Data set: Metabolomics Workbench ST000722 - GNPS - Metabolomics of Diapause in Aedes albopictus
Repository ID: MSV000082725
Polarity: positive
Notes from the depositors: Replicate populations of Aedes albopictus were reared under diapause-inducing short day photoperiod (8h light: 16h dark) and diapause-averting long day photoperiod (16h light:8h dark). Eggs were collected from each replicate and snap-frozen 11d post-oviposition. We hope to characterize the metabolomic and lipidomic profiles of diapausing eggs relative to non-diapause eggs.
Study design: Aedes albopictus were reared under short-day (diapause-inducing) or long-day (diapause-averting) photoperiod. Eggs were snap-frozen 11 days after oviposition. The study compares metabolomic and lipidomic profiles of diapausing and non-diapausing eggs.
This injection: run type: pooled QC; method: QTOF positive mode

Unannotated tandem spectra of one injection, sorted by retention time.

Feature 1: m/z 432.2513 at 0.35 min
432.2462[100]|299.2305[58]|415.2324[39]|281.2198[11]|317.2424[11]|133.0848[5]|149.1284[3]|177.1128[3]

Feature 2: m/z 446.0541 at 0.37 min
292.1591[100]|338.0506[51]|437.2864[48]|285.0439[47]|340.0502[41]|266.0959[40]|177.0411[38]|219.1115[26]|179.0434[24]|292.1393[23]|232.0507[21]|429.1375[19]|410.0372[19]|175.1101[18]|258.1069[17]|428.7706[14]|429.2141[14]|429.2538[14]|190.0906[13]|268.0771[11]|202.1171[10]|194.0408[10]|181.0329[9]|88.0618[9]|338.0342[9]|265.1193[8]|259.1188[7]|119.0846[5]

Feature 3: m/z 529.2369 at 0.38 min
381.0811[100]|112.8950[84]|186.8256[63]|432.2497[59]|415.2228[41]|292.9077[24]|332.8820[22]|299.2326[21]|493.1642[18]|276.9000[17]|348.8595[17]|397.2067[17]|493.0791[14]|186.8377[14]|455.0283[12]|299.2424[11]|234.9267[10]|447.0580[10]|264.7506[9]|348.8792[9]|493.1844[8]|219.0209[8]|136.9455[8]|222.9852[7]|114.8921[6]|447.0491[6]|249.0225[6]|430.8979[6]

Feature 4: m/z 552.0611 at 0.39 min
112.8942[100]|114.8917[61]|453.2117[59]|296.0720[39]|292.8777[39]|535.2468[35]|372.0253[34]|322.7089[32]|318.7227[31]|316.9188[31]|165.9657[31]|299.8575[31]|320.7188[29]|338.6940[28]|454.0489[27]|208.0137[25]|497.0069[22]|476.5677[22]|455.2135[21]|454.2077[21]|241.9628[21]|244.7822[20]|372.0977[19]|370.9958[19]|356.0488[19]|284.8004[17]|281.9334[17]|265.0366[16]

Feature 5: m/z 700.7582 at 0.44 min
602.7813[100]|308.8484[72]|504.8038[66]|700.7571[51]|332.8933[31]|234.9167[25]|406.8249[24]|210.8714[11]|136.9395[9]|112.8953[6]|528.8386[5]

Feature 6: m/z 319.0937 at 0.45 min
138.9381[100]|319.0955[96]|136.9396[80]|220.9404[59]|236.9154[36]|218.9431[26]|234.9168[18]|220.9019[11]|122.9249[9]|274.9072[4]

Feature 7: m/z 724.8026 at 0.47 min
626.8246[100]|332.8945[96]|528.8472[88]|724.7984[67]|234.9173[58]|430.8711[33]|136.9396[16]

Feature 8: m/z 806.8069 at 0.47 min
806.8111[100]|610.8518[74]|332.8963[56]|512.8784[54]|626.8246[40]|528.8448[33]|234.9172[31]|316.9232[28]|414.8995[27]|708.8275[23]|430.8731[13]|136.9394[7]|218.9437[5]|708.9498[4]|415.0296[4]|513.0077[3]

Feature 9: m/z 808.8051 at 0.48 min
808.8005[100]|612.8449[48]|332.8920[35]|514.8746[27]|628.8312[23]|234.9166[21]|650.7875[20]|512.8811[20]|710.8336[19]|528.8472[18]|334.8922[17]|416.8958[15]|316.9220[15]|748.7523[14]|552.8105[13]|626.8276[12]|530.8539[12]|414.8953[10]|432.8635[9]|610.8369[9]|748.7848[9]|530.8325[9]|430.8768[8]|236.9155[8]|176.8744[7]|356.8531[7]|136.9397[7]|514.8249[7]

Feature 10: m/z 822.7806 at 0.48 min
626.8250[100]|822.7808[88]|528.8492[75]|332.8954[67]|234.9159[28]|430.8717[24]|724.7983[13]|762.7220[8]|725.0255[5]|136.9426[5]|762.7740[4]

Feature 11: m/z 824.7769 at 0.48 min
628.8234[100]|824.7796[75]|530.8508[66]|332.8970[54]|334.8938[41]|764.7126[29]|726.7805[29]|528.8514[28]|764.7490[25]|234.9165[25]|432.8662[22]|626.8306[22]|372.8283[18]|425.1380[17]|470.7981[13]|236.9154[12]|666.7789[12]|176.8725[10]|666.7466[9]|530.7728[7]|430.8674[7]|430.8875[7]|136.9379[7]|626.8004[7]|764.8151[6]|426.1480[6]|481.2001[6]|568.8007[6]

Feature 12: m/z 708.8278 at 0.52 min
453.1659[100]|425.1300[100]|512.8716[47]|610.8560[45]|234.9183[29]|426.1451[18]|332.8963[17]|136.9375[14]|323.1323[14]|316.9212[14]|512.9011[13]|528.8619[10]|176.8748[10]|292.8626[10]|428.1320[9]|611.1215[8]|218.9474[8]|455.1725[7]|454.1704[7]|436.9984[7]|427.1148[7]|426.1324[7]|414.8884[7]|332.8079[6]|323.1551[6]|427.1571[5]|323.1754[4]
